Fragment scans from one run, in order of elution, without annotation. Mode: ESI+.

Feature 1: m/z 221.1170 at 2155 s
Peak: 72.972 / 999 | Peak: 91.062 / 902 | Peak: 73.973 / 513 | Peak: 92.019 / 436 | Peak: 165.948 / 173 | Peak: 180.225 / 146 | Peak: 57.040 / 133 | Peak: 95.922 / 130 | Peak: 86.876 / 110 | Peak: 137.977 / 105 | Peak: 95.105 / 85 | Peak: 88.122 / 79 | Peak: 75.017 / 61 | Peak: 136.979 / 57 | Peak: 194.007 / 55 | Peak: 204.196 / 51 | Peak: 176.079 / 48 | Peak: 164.952 / 43

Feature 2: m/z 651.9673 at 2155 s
Peak: 552.032 / 999 | Peak: 264.196 / 714 | Peak: 509.897 / 527 | Peak: 265.251 / 522 | Peak: 524.987 / 480 | Peak: 383.774 / 372 | Peak: 467.694 / 302 | Peak: 425.687 / 283 | Peak: 440.821 / 217 | Peak: 584.172 / 200 | Peak: 355.714 / 191 | Peak: 482.931 / 179 | Peak: 468.030 / 164 | Peak: 633.740 / 162 | Peak: 398.802 / 150 | Peak: 583.807 / 140 | Peak: 399.808 / 118 | Peak: 557.018 / 112

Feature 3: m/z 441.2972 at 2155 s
Peak: 98.980 / 999 | Peak: 352.086 / 349 | Peak: 381.276 / 120 | Peak: 158.958 / 57 | Peak: 181.120 / 51 | Peak: 315.391 / 31

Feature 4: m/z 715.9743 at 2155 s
Peak: 511.926 / 999 | Peak: 427.797 / 889 | Peak: 469.862 / 669 | Peak: 579.858 / 627 | Peak: 385.863 / 490 | Peak: 606.928 / 420 | Peak: 543.948 / 400 | Peak: 442.772 / 395 | Peak: 426.690 / 304 | Peak: 515.859 / 291 | Peak: 484.826 / 286 | Peak: 522.866 / 265 | Peak: 565.010 / 247 | Peak: 400.796 / 235 | Peak: 401.670 / 219 | Peak: 510.877 / 218 | Peak: 468.755 / 211 | Peak: 356.821 / 185

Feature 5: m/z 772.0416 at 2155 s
Peak: 239.048 / 999 | Peak: 225.083 / 760 | Peak: 221.165 / 653 | Peak: 295.117 / 625 | Peak: 299.096 / 598 | Peak: 183.980 / 509 | Peak: 369.222 / 428 | Peak: 149.027 / 351 | Peak: 422.817 / 199 | Peak: 167.045 / 198 | Peak: 506.881 / 165 | Peak: 538.973 / 149 | Peak: 313.164 / 133 | Peak: 281.010 / 125 | Peak: 549.096 / 114 | Peak: 464.767 / 107 | Peak: 355.112 / 95 | Peak: 91.009 / 92

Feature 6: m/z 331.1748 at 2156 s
Peak: 99.059 / 999 | Peak: 313.230 / 102 | Peak: 108.140 / 99 | Peak: 56.972 / 86 | Peak: 54.944 / 85 | Peak: 81.031 / 79 | Peak: 108.990 / 71 | Peak: 176.996 / 69 | Peak: 229.143 / 63 | Peak: 117.016 / 63 | Peak: 73.064 / 59 | Peak: 70.971 / 59 | Peak: 133.137 / 51 | Peak: 95.021 / 50 | Peak: 91.042 / 48 | Peak: 82.995 / 48 | Peak: 123.070 / 45 | Peak: 161.143 / 45

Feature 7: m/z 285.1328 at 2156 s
Peak: 144.066 / 999 | Peak: 99.095 / 888 | Peak: 143.019 / 820 | Peak: 142.098 / 780 | Peak: 56.904 / 672 | Peak: 88.039 / 662 | Peak: 268.994 / 593 | Peak: 54.921 / 431 | Peak: 243.124 / 376 | Peak: 70.976 / 293 | Peak: 95.126 / 243 | Peak: 159.941 / 237 | Peak: 89.043 / 218 | Peak: 160.925 / 218 | Peak: 69.059 / 217 | Peak: 84.033 / 215 | Peak: 270.958 / 210 | Peak: 84.967 / 208

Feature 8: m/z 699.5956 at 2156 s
Peak: 104.913 / 999 | Peak: 221.076 / 399 | Peak: 239.122 / 360 | Peak: 222.109 / 352 | Peak: 296.059 / 270 | Peak: 84.973 / 269 | Peak: 225.987 / 267 | Peak: 225.048 / 264 | Peak: 167.033 / 262 | Peak: 370.024 / 257 | Peak: 299.020 / 243 | Peak: 426.465 / 217 | Peak: 368.970 / 189 | Peak: 429.320 / 179 | Peak: 300.029 / 172 | Peak: 240.063 / 169 | Peak: 149.058 / 163 | Peak: 294.969 / 162

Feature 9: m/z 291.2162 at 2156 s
Peak: 121.003 / 999 | Peak: 56.968 / 670 | Peak: 197.039 / 329 | Peak: 58.969 / 221 | Peak: 105.080 / 210 | Peak: 95.104 / 188 | Peak: 123.022 / 150 | Peak: 215.082 / 142 | Peak: 135.014 / 137 | Peak: 85.034 / 136 | Peak: 83.072 / 134 | Peak: 68.893 / 127 | Peak: 71.070 / 118 | Peak: 179.076 / 109 | Peak: 88.940 / 105 | Peak: 245.085 / 104 | Peak: 101.098 / 104 | Peak: 137.096 / 102

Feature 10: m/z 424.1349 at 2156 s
Peak: 353.865 / 999 | Peak: 88.973 / 690 | Peak: 56.939 / 422 | Peak: 352.145 / 340 | Peak: 381.953 / 257 | Peak: 356.896 / 229 | Peak: 115.015 / 208 | Peak: 132.892 / 196 | Peak: 306.125 / 191 | Peak: 284.715 / 187 | Peak: 202.055 / 183 | Peak: 383.748 / 181 | Peak: 74.025 / 172 | Peak: 407.392 / 169 | Peak: 142.006 / 169 | Peak: 364.309 / 150 | Peak: 122.976 / 145 | Peak: 113.089 / 144

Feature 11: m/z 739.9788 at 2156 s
Peak: 184.091 / 999 | Peak: 535.919 / 287 | Peak: 185.056 / 270 | Peak: 493.920 / 221 | Peak: 617.820 / 206 | Peak: 522.842 / 143 | Peak: 617.459 / 122 | Peak: 635.790 / 108 | Peak: 536.283 / 105 | Peak: 508.741 / 103 | Peak: 509.175 / 100 | Peak: 424.840 / 97 | Peak: 186.031 / 95 | Peak: 535.568 / 92 | Peak: 711.809 / 81 | Peak: 722.767 / 81 | Peak: 577.318 / 70 | Peak: 409.436 / 65

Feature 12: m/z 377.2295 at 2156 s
Peak: 102.134 / 999 | Peak: 336.008 / 742 | Peak: 336.313 / 651 | Peak: 105.128 / 570 | Peak: 178.928 / 490 | Peak: 135.078 / 425 | Peak: 184.946 / 272 | Peak: 318.081 / 233 | Peak: 360.957 / 232 | Peak: 300.113 / 213 | Peak: 161.073 / 185 | Peak: 57.004 / 182 | Peak: 84.877 / 163 | Peak: 127.150 / 160 | Peak: 171.096 / 156 | Peak: 360.164 / 141 | Peak: 245.249 / 140 | Peak: 128.979 / 129

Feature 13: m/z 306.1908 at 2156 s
Peak: 98.975 / 999 | Peak: 56.947 / 95 | Peak: 73.062 / 77 | Peak: 146.991 / 77 | Peak: 246.024 / 71 | Peak: 88.929 / 71 | Peak: 288.192 / 61 | Peak: 217.958 / 61 | Peak: 225.878 / 56 | Peak: 218.973 / 54 | Peak: 110.074 / 52 | Peak: 213.068 / 46 | Peak: 92.952 / 43 | Peak: 289.208 / 42 | Peak: 111.006 / 41 | Peak: 80.934 / 36 | Peak: 85.084 / 33 | Peak: 138.097 / 33

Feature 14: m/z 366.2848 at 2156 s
Peak: 56.973 / 999 | Peak: 101.051 / 810 | Peak: 68.998 / 530 | Peak: 87.993 / 487 | Peak: 58.908 / 479 | Peak: 83.044 / 440 | Peak: 331.218 / 409 | Peak: 96.922 / 381 | Peak: 348.387 / 320 | Peak: 80.947 / 317 | Peak: 109.075 / 313 | Peak: 306.244 / 299 | Peak: 88.902 / 267 | Peak: 125.066 / 263 | Peak: 324.088 / 252 | Peak: 131.004 / 247 | Peak: 149.073 / 237 | Peak: 121.058 / 236

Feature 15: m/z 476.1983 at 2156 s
Peak: 142.072 / 999 | Peak: 372.030 / 525 | Peak: 240.910 / 452 | Peak: 226.984 / 429 | Peak: 219.240 / 360 | Peak: 300.060 / 326 | Peak: 87.988 / 316 | Peak: 149.023 / 294 | Peak: 225.072 / 275 | Peak: 222.195 / 270 | Peak: 355.918 / 267 | Peak: 167.132 / 262 | Peak: 223.031 / 256 | Peak: 239.005 / 243 | Peak: 226.157 / 226 | Peak: 97.067 / 219 | Peak: 296.072 / 218 | Peak: 298.108 / 213

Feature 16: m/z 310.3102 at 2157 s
Peak: 101.053 / 999 | Peak: 58.895 / 513 | Peak: 57.002 / 385 | Peak: 83.003 / 269 | Peak: 69.021 / 210 | Peak: 122.953 / 183 | Peak: 111.045 / 179 | Peak: 59.945 / 154 | Peak: 109.133 / 146 | Peak: 250.119 / 145 | Peak: 265.045 / 141 | Peak: 80.975 / 137 | Peak: 293.120 / 117 | Peak: 121.000 / 115 | Peak: 99.043 / 105 | Peak: 275.263 / 92 | Peak: 100.044 / 91 | Peak: 54.984 / 86

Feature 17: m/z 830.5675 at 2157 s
Peak: 647.574 / 999 | Peak: 184.098 / 978 | Peak: 771.524 / 296 | Peak: 146.970 / 243 | Peak: 185.040 / 99 | Peak: 625.597 / 98 | Peak: 285.113 / 55 | Peak: 771.983 / 48 | Peak: 441.254 / 44 | Peak: 551.318 / 39

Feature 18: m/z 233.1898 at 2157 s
Peak: 56.980 / 999 | Peak: 177.019 / 838 | Peak: 191.123 / 395 | Peak: 215.060 / 392 | Peak: 205.130 / 391 | Peak: 107.096 / 374 | Peak: 120.978 / 356 | Peak: 95.097 / 293 | Peak: 93.058 / 292 | Peak: 187.025 / 285 | Peak: 58.988 / 268 | Peak: 173.014 / 242 | Peak: 178.132 / 241 | Peak: 105.107 / 241 | Peak: 131.075 / 239 | Peak: 162.994 / 228 | Peak: 159.015 / 195 | Peak: 145.122 / 187

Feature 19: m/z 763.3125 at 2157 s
Peak: 184.057 / 999 | Peak: 185.056 / 401 | Peak: 286.238 / 242 | Peak: 186.054 / 220 | Peak: 746.408 / 77

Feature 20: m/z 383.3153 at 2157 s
Peak: 327.039 / 999 | Peak: 197.164 / 220 | Peak: 57.067 / 219 | Peak: 212.977 / 171 | Peak: 71.008 / 163 | Peak: 109.091 / 162 | Peak: 95.064 / 107 | Peak: 85.089 / 93 | Peak: 123.109 / 89 | Peak: 83.000 / 78 | Peak: 69.004 / 76 | Peak: 267.240 / 71 | Peak: 96.963 / 63 | Peak: 365.384 / 59 | Peak: 149.174 / 58 | Peak: 202.095 / 58 | Peak: 113.109 / 52 | Peak: 121.108 / 51

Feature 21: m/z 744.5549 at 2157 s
Peak: 184.042 / 999 | Peak: 621.551 / 180 | Peak: 185.055 / 140 | Peak: 604.562 / 104 | Peak: 146.887 / 63 | Peak: 540.684 / 57 | Peak: 622.878 / 45 | Peak: 513.795 / 32

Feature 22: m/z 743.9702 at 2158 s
Peak: 538.886 / 999 | Peak: 620.911 / 744 | Peak: 496.893 / 467 | Peak: 511.719 / 459 | Peak: 412.723 / 399 | Peak: 743.966 / 374 | Peak: 454.748 / 327 | Peak: 469.772 / 326 | Peak: 427.769 / 289 | Peak: 578.773 / 243 | Peak: 384.690 / 176 | Peak: 525.928 / 156 | Peak: 512.145 / 150 | Peak: 399.820 / 140 | Peak: 184.112 / 137 | Peak: 455.181 / 99 | Peak: 356.766 / 82 | Peak: 426.877 / 81

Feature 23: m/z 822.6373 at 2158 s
Peak: 184.053 / 999 | Peak: 639.538 / 103 | Peak: 86.032 / 73 | Peak: 763.506 / 73 | Peak: 184.939 / 39

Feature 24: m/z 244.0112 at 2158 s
Peak: 83.091 / 999 | Peak: 54.966 / 840 | Peak: 72.978 / 288 | Peak: 159.945 / 122 | Peak: 216.056 / 79 | Peak: 226.054 / 57 | Peak: 129.996 / 45 | Peak: 84.991 / 41 | Peak: 57.024 / 40 | Peak: 198.148 / 39 | Peak: 188.007 / 37 | Peak: 131.904 / 36 | Peak: 161.980 / 35 | Peak: 169.946 / 33 | Peak: 157.931 / 32 | Peak: 111.959 / 31

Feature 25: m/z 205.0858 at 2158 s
Peak: 150.040 / 999 | Peak: 178.128 / 598 | Peak: 148.931 / 470 | Peak: 119.062 / 436 | Peak: 87.871 / 431 | Peak: 128.992 / 378 | Peak: 56.967 / 368 | Peak: 159.837 / 351 | Peak: 132.965 / 350 | Peak: 135.106 / 303 | Peak: 97.024 / 299 | Peak: 164.045 / 287 | Peak: 107.049 / 259 | Peak: 80.991 / 257 | Peak: 132.042 / 255 | Peak: 164.949 / 246 | Peak: 122.026 / 235 | Peak: 143.016 / 200

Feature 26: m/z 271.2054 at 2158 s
Peak: 142.067 / 999 | Peak: 88.016 / 709 | Peak: 56.985 / 521 | Peak: 229.104 / 412 | Peak: 95.020 / 383 | Peak: 130.017 / 375 | Peak: 98.992 / 373 | Peak: 69.073 / 352 | Peak: 109.125 / 321 | Peak: 253.237 / 314 | Peak: 54.955 / 303 | Peak: 147.111 / 300 | Peak: 71.007 / 284 | Peak: 81.009 / 275 | Peak: 137.091 / 234 | Peak: 123.040 / 217 | Peak: 85.068 / 212 | Peak: 225.240 / 211

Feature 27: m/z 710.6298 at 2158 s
Peak: 551.498 / 999 | Peak: 437.317 / 837 | Peak: 411.444 / 521 | Peak: 551.924 / 201 | Peak: 467.299 / 176 | Peak: 125.050 / 167 | Peak: 239.133 / 166 | Peak: 437.707 / 163 | Peak: 81.067 / 152 | Peak: 577.486 / 137 | Peak: 95.047 / 128 | Peak: 623.516 / 121 | Peak: 314.183 / 117 | Peak: 73.958 / 117 | Peak: 73.036 / 115 | Peak: 353.261 / 93 | Peak: 409.277 / 92 | Peak: 291.191 / 90

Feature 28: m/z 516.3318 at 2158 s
Peak: 355.212 / 999 | Peak: 119.014 / 565 | Peak: 327.373 / 498 | Peak: 81.082 / 233 | Peak: 134.937 / 208 | Peak: 85.009 / 207 | Peak: 184.154 / 196 | Peak: 127.070 / 156 | Peak: 414.211 / 150 | Peak: 327.002 / 146 | Peak: 355.725 / 137 | Peak: 421.156 / 133 | Peak: 155.028 / 128 | Peak: 133.040 / 117 | Peak: 481.326 / 102 | Peak: 404.124 / 90 | Peak: 498.843 / 87 | Peak: 460.382 / 87

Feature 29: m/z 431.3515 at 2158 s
Peak: 167.041 / 999 | Peak: 361.140 / 730 | Peak: 360.799 / 575 | Peak: 90.948 / 343 | Peak: 73.108 / 341 | Peak: 70.971 / 237 | Peak: 149.087 / 220 | Peak: 192.993 / 206 | Peak: 344.871 / 187 | Peak: 313.154 / 183 | Peak: 95.068 / 173 | Peak: 359.060 / 164 | Peak: 325.170 / 153 | Peak: 202.935 / 150 | Peak: 150.918 / 141 | Peak: 111.082 / 138 | Peak: 164.994 / 128 | Peak: 83.071 / 123

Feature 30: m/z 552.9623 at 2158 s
Peak: 384.766 / 999 | Peak: 426.884 / 635 | Peak: 468.905 / 324 | Peak: 510.982 / 186 | Peak: 239.047 / 57 | Peak: 240.093 / 49 | Peak: 240.900 / 41 | Peak: 383.711 / 39 | Peak: 398.968 / 31

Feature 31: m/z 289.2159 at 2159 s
Peak: 99.061 / 999 | Peak: 271.280 / 996 | Peak: 229.233 / 441 | Peak: 120.975 / 438 | Peak: 57.005 / 343 | Peak: 54.968 / 314 | Peak: 201.070 / 283 | Peak: 108.974 / 279 | Peak: 81.078 / 277 | Peak: 163.056 / 259 | Peak: 135.003 / 244 | Peak: 161.104 / 239 | Peak: 118.989 / 203 | Peak: 105.048 / 192 | Peak: 110.979 / 191 | Peak: 123.126 / 190 | Peak: 137.123 / 185 | Peak: 70.952 / 182

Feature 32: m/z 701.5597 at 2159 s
Peak: 183.967 / 999 | Peak: 185.007 / 259 | Peak: 241.134 / 145 | Peak: 133.104 / 139 | Peak: 227.101 / 122 | Peak: 239.883 / 93 | Peak: 297.149 / 76 | Peak: 578.480 / 75 | Peak: 339.323 / 74 | Peak: 106.915 / 63 | Peak: 295.033 / 59 | Peak: 283.241 / 57 | Peak: 228.994 / 54 | Peak: 357.091 / 54 | Peak: 90.949 / 51 | Peak: 262.302 / 50 | Peak: 221.058 / 49 | Peak: 667.456 / 47

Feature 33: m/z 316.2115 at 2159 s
Peak: 203.066 / 999 | Peak: 56.941 / 938 | Peak: 139.052 / 897 | Peak: 140.001 / 848 | Peak: 216.043 / 637 | Peak: 204.211 / 621 | Peak: 96.997 / 585 | Peak: 121.031 / 553 | Peak: 81.010 / 547 | Peak: 54.928 / 513 | Peak: 122.166 / 504 | Peak: 71.034 / 424 | Peak: 227.093 / 419 | Peak: 149.046 / 397 | Peak: 186.115 / 358 | Peak: 159.080 / 331 | Peak: 199.128 / 315 | Peak: 93.055 / 270

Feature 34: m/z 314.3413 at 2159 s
Peak: 91.058 / 999 | Peak: 225.109 / 542 | Peak: 92.043 / 526 | Peak: 54.915 / 428 | Peak: 148.990 / 406 | Peak: 150.012 / 351 | Peak: 81.081 / 276 | Peak: 56.993 / 84 | Peak: 99.056 / 82 | Peak: 226.079 / 39

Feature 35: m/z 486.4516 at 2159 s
Peak: 59.944 / 999 | Peak: 358.975 / 105 | Peak: 374.342 / 102 | Peak: 374.742 / 99 | Peak: 430.234 / 99 | Peak: 177.206 / 96 | Peak: 102.030 / 91 | Peak: 402.689 / 88 | Peak: 392.821 / 83 | Peak: 426.253 / 82 | Peak: 451.185 / 81 | Peak: 284.930 / 75 | Peak: 348.843 / 74 | Peak: 203.056 / 74 | Peak: 202.070 / 72 | Peak: 395.208 / 71 | Peak: 427.352 / 69 | Peak: 88.943 / 65

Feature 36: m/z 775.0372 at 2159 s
Peak: 315.394 / 999 | Peak: 314.280 / 615 | Peak: 509.915 / 329 | Peak: 541.920 / 178 | Peak: 715.037 / 144 | Peak: 467.939 / 129 | Peak: 482.768 / 120 | Peak: 604.984 / 120 | Peak: 513.810 / 118 | Peak: 577.856 / 108 | Peak: 425.740 / 99 | Peak: 383.855 / 89 | Peak: 184.063 / 77 | Peak: 525.944 / 70 | Peak: 551.989 / 60 | Peak: 398.750 / 52 | Peak: 440.745 / 48 | Peak: 466.762 / 44

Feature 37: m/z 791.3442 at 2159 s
Peak: 184.043 / 999 | Peak: 315.334 / 439 | Peak: 314.242 / 240 | Peak: 775.386 / 147 | Peak: 733.586 / 68 | Peak: 86.075 / 62 | Peak: 651.519 / 32

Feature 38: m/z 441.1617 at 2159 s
Peak: 99.077 / 999 | Peak: 352.060 / 394 | Peak: 381.397 / 160 | Peak: 159.045 / 134 | Peak: 356.738 / 100 | Peak: 371.045 / 86 | Peak: 341.282 / 70 | Peak: 109.124 / 69 | Peak: 315.158 / 69 | Peak: 95.016 / 63 | Peak: 385.261 / 62 | Peak: 81.076 / 60 | Peak: 82.988 / 59 | Peak: 354.769 / 57 | Peak: 71.032 / 51 | Peak: 265.222 / 49 | Peak: 111.109 / 46 | Peak: 398.881 / 45

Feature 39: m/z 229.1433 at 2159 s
Peak: 100.004 / 999 | Peak: 108.096 / 422 | Peak: 69.064 / 328 | Peak: 54.950 / 316 | Peak: 88.068 / 229 | Peak: 114.079 / 225 | Peak: 95.087 / 182 | Peak: 115.112 / 178 | Peak: 83.079 / 177 | Peak: 56.912 / 163 | Peak: 101.009 / 141 | Peak: 97.136 / 124 | Peak: 150.926 / 113 | Peak: 111.062 / 102 | Peak: 109.058 / 100 | Peak: 105.067 / 99 | Peak: 99.114 / 96 | Peak: 147.156 / 85

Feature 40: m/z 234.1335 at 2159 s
Peak: 217.144 / 999 | Peak: 173.082 / 860 | Peak: 154.993 / 697 | Peak: 111.033 / 498 | Peak: 83.053 / 160 | Peak: 54.985 / 128 | Peak: 129.040 / 119 | Peak: 101.053 / 118 | Peak: 89.087 / 115 | Peak: 70.998 / 98 | Peak: 56.947 / 98 | Peak: 178.015 / 95 | Peak: 199.093 / 80 | Peak: 216.238 / 59 | Peak: 59.021 / 53 | Peak: 146.947 / 46 | Peak: 173.924 / 42 | Peak: 68.986 / 42

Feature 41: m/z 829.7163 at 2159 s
Peak: 184.100 / 999 | Peak: 829.708 / 197 | Peak: 646.566 / 175 | Peak: 285.094 / 70 | Peak: 770.591 / 70 | Peak: 86.095 / 61 | Peak: 565.401 / 55 | Peak: 563.435 / 40 | Peak: 125.035 / 37 | Peak: 605.419 / 34

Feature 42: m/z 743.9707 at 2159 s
Peak: 184.101 / 999 | Peak: 539.909 / 277 | Peak: 621.751 / 169 | Peak: 622.146 / 120 | Peak: 455.871 / 103 | Peak: 497.889 / 96 | Peak: 538.883 / 88 | Peak: 579.802 / 65 | Peak: 384.797 / 64 | Peak: 429.044 / 62 | Peak: 470.963 / 62 | Peak: 412.802 / 57 | Peak: 702.959 / 55 | Peak: 413.984 / 52 | Peak: 511.873 / 47 | Peak: 470.294 / 40 | Peak: 469.843 / 40 | Peak: 471.495 / 38

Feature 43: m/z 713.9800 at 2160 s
Peak: 508.920 / 999 | Peak: 576.896 / 889 | Peak: 467.025 / 821 | Peak: 382.680 / 810 | Peak: 540.911 / 526 | Peak: 424.791 / 481 | Peak: 589.956 / 447 | Peak: 604.067 / 443 | Peak: 512.947 / 363 | Peak: 354.974 / 347 | Peak: 425.192 / 335 | Peak: 439.765 / 326 | Peak: 440.137 / 320 | Peak: 561.903 / 250 | Peak: 562.904 / 245 | Peak: 397.662 / 244 | Peak: 383.199 / 226 | Peak: 424.387 / 200

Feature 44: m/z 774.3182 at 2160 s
Peak: 315.293 / 999 | Peak: 184.025 / 928 | Peak: 510.965 / 804 | Peak: 316.293 / 714 | Peak: 593.508 / 707 | Peak: 717.551 / 445 | Peak: 384.885 / 439 | Peak: 468.850 / 430 | Peak: 571.604 / 403 | Peak: 542.846 / 393 | Peak: 652.523 / 368 | Peak: 426.862 / 350 | Peak: 578.950 / 348 | Peak: 716.010 / 327 | Peak: 606.002 / 311 | Peak: 514.667 / 242 | Peak: 441.786 / 237 | Peak: 483.900 / 221

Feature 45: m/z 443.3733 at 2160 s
Peak: 239.078 / 999 | Peak: 221.084 / 920 | Peak: 149.017 / 349 | Peak: 298.978 / 302 | Peak: 167.000 / 178 | Peak: 72.993 / 160 | Peak: 355.042 / 142 | Peak: 91.088 / 95 | Peak: 281.054 / 87 | Peak: 203.180 / 85 | Peak: 285.209 / 74 | Peak: 373.361 / 51 | Peak: 176.990 / 44 | Peak: 139.034 / 42 | Peak: 387.111 / 41 | Peak: 425.331 / 41 | Peak: 70.993 / 40 | Peak: 185.153 / 39

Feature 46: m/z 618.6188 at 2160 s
Peak: 386.686 / 999 | Peak: 264.293 / 797 | Peak: 428.790 / 792 | Peak: 470.818 / 578 | Peak: 554.977 / 510 | Peak: 512.946 / 436 | Peak: 401.689 / 422 | Peak: 443.830 / 343 | Peak: 509.788 / 260 | Peak: 536.926 / 242 | Peak: 494.904 / 203 | Peak: 527.832 / 197 | Peak: 359.016 / 183 | Peak: 600.595 / 177 | Peak: 282.280 / 174 | Peak: 485.851 / 171 | Peak: 467.717 / 167 | Peak: 425.747 / 132

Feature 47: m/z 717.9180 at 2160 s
Peak: 184.110 / 999 | Peak: 428.831 / 528 | Peak: 470.950 / 408 | Peak: 580.998 / 361 | Peak: 513.214 / 347 | Peak: 516.898 / 329 | Peak: 498.828 / 305 | Peak: 512.778 / 296 | Peak: 386.817 / 264 | Peak: 544.930 / 262 | Peak: 443.789 / 248 | Peak: 523.661 / 224 | Peak: 513.876 / 194 | Peak: 551.806 / 192 | Peak: 607.925 / 189 | Peak: 509.894 / 184 | Peak: 479.721 / 166 | Peak: 357.833 / 153

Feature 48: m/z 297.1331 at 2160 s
Peak: 226.997 / 999 | Peak: 225.046 / 423 | Peak: 56.970 / 353 | Peak: 283.002 / 282 | Peak: 72.998 / 278 | Peak: 91.060 / 264 | Peak: 54.960 / 243 | Peak: 228.958 / 209 | Peak: 97.058 / 196 | Peak: 81.060 / 188 | Peak: 83.069 / 188 | Peak: 68.980 / 187 | Peak: 70.964 / 174 | Peak: 280.870 / 132 | Peak: 133.039 / 117 | Peak: 279.234 / 116 | Peak: 139.071 / 111 | Peak: 111.024 / 104

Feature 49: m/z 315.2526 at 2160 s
Peak: 139.072 / 999 | Peak: 203.080 / 790 | Peak: 121.063 / 549 | Peak: 149.046 / 480 | Peak: 90.962 / 414 | Peak: 56.952 / 350 | Peak: 81.056 / 285 | Peak: 92.005 / 275 | Peak: 71.008 / 260 | Peak: 93.038 / 233 | Peak: 185.137 / 224 | Peak: 97.092 / 222 | Peak: 69.020 / 173 | Peak: 226.071 / 160 | Peak: 159.073 / 155 | Peak: 95.050 / 143 | Peak: 54.958 / 138 | Peak: 150.899 / 121

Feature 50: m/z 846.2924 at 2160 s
Peak: 239.135 / 999 | Peak: 221.130 / 769 | Peak: 299.051 / 760 | Peak: 225.078 / 755 | Peak: 184.045 / 419 | Peak: 295.012 / 405 | Peak: 286.217 / 382 | Peak: 369.058 / 349 | Peak: 148.986 / 298 | Peak: 226.966 / 164 | Peak: 166.996 / 157 | Peak: 312.869 / 94 | Peak: 281.073 / 81 | Peak: 72.980 / 80 | Peak: 369.385 / 74 | Peak: 182.019 / 64 | Peak: 354.920 / 58 | Peak: 788.191 / 45

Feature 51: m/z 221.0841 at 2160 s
Peak: 148.994 / 999 | Peak: 73.002 / 160 | Peak: 91.051 / 145 | Peak: 177.035 / 89 | Peak: 93.022 / 77 | Peak: 57.052 / 67 | Peak: 139.058 / 48 | Peak: 107.137 / 47 | Peak: 75.048 / 44 | Peak: 135.071 / 43 | Peak: 209.065 / 43 | Peak: 163.104 / 41 | Peak: 121.070 / 38 | Peak: 95.068 / 37 | Peak: 89.054 / 32

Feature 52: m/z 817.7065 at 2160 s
Peak: 184.035 / 999 | Peak: 185.094 / 181 | Peak: 758.626 / 60 | Peak: 186.056 / 52 | Peak: 86.036 / 49

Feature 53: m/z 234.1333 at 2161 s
Peak: 179.092 / 999 | Peak: 56.970 / 969 | Peak: 123.067 / 75 | Peak: 94.997 / 66 | Peak: 192.970 / 43 | Peak: 161.085 / 41 | Peak: 109.122 / 39 | Peak: 101.076 / 38 | Peak: 217.246 / 32

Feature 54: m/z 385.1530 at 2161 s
Peak: 227.098 / 999 | Peak: 241.144 / 511 | Peak: 224.938 / 497 | Peak: 358.725 / 398 | Peak: 91.046 / 359 | Peak: 221.113 / 327 | Peak: 166.941 / 326 | Peak: 222.992 / 322 | Peak: 226.029 / 297 | Peak: 300.859 / 245 | Peak: 239.042 / 224 | Peak: 148.960 / 220 | Peak: 299.068 / 176 | Peak: 240.039 / 159 | Peak: 369.406 / 136 | Peak: 297.163 / 129 | Peak: 369.088 / 124 | Peak: 228.975 / 123

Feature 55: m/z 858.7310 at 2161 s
Peak: 184.090 / 999 | Peak: 675.611 / 202 | Peak: 86.082 / 93 | Peak: 799.554 / 80 | Peak: 547.582 / 71 | Peak: 184.851 / 40 | Peak: 146.980 / 33

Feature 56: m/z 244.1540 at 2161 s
Peak: 82.973 / 999 | Peak: 54.973 / 807 | Peak: 159.967 / 313 | Peak: 73.033 / 283 | Peak: 226.033 / 197 | Peak: 216.050 / 184 | Peak: 198.125 / 93 | Peak: 97.024 / 88 | Peak: 56.992 / 87 | Peak: 141.953 / 66 | Peak: 112.032 / 63 | Peak: 180.141 / 59 | Peak: 129.983 / 53 | Peak: 86.075 / 50 | Peak: 95.071 / 49 | Peak: 181.029 / 47 | Peak: 188.202 / 46 | Peak: 85.032 / 41

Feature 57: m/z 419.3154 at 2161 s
Peak: 171.030 / 999 | Peak: 56.970 / 551 | Peak: 149.972 / 501 | Peak: 70.989 / 438 | Peak: 148.980 / 345 | Peak: 171.996 / 298 | Peak: 85.001 / 215 | Peak: 86.086 / 175 | Peak: 151.034 / 161 | Peak: 403.353 / 142 | Peak: 121.058 / 142 | Peak: 82.961 / 128 | Peak: 375.106 / 104 | Peak: 72.063 / 102 | Peak: 256.221 / 102 | Peak: 87.053 / 98 | Peak: 68.992 / 95 | Peak: 202.190 / 86

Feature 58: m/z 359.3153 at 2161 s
Peak: 99.003 / 999 | Peak: 100.049 / 399 | Peak: 56.905 / 172 | Peak: 341.212 / 157 | Peak: 270.151 / 135 | Peak: 80.973 / 97 | Peak: 71.007 / 86 | Peak: 95.031 / 79 | Peak: 69.019 / 78 | Peak: 176.991 / 73 | Peak: 73.064 / 70 | Peak: 85.106 / 70 | Peak: 90.973 / 68 | Peak: 109.061 / 57 | Peak: 123.156 / 46 | Peak: 226.008 / 43 | Peak: 285.250 / 42 | Peak: 111.017 / 36

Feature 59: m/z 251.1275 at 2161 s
Peak: 58.906 / 999 | Peak: 99.019 / 267 | Peak: 148.983 / 219 | Peak: 56.956 / 148 | Peak: 95.053 / 115 | Peak: 233.087 / 106 | Peak: 120.046 / 103 | Peak: 153.047 / 89 | Peak: 191.223 / 51 | Peak: 97.045 / 48 | Peak: 69.018 / 44 | Peak: 195.160 / 43 | Peak: 109.013 / 38 | Peak: 162.931 / 38 | Peak: 105.070 / 37 | Peak: 205.053 / 37 | Peak: 117.147 / 37 | Peak: 121.076 / 34

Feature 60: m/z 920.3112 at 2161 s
Peak: 239.070 / 999 | Peak: 225.118 / 751 | Peak: 221.073 / 679 | Peak: 299.066 / 635 | Peak: 295.103 / 461 | Peak: 166.991 / 285 | Peak: 149.001 / 257 | Peak: 227.006 / 183 | Peak: 354.955 / 155 | Peak: 281.094 / 149 | Peak: 369.222 / 118 | Peak: 368.897 / 109 | Peak: 91.033 / 69 | Peak: 780.486 / 59 | Peak: 313.067 / 59 | Peak: 652.660 / 52 | Peak: 358.871 / 48 | Peak: 294.746 / 44

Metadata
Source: Homo sapiens
MS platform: Orbitrap Eclipse
Material: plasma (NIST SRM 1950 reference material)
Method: MS/MS in quadrupole linear ion trap
Dataset: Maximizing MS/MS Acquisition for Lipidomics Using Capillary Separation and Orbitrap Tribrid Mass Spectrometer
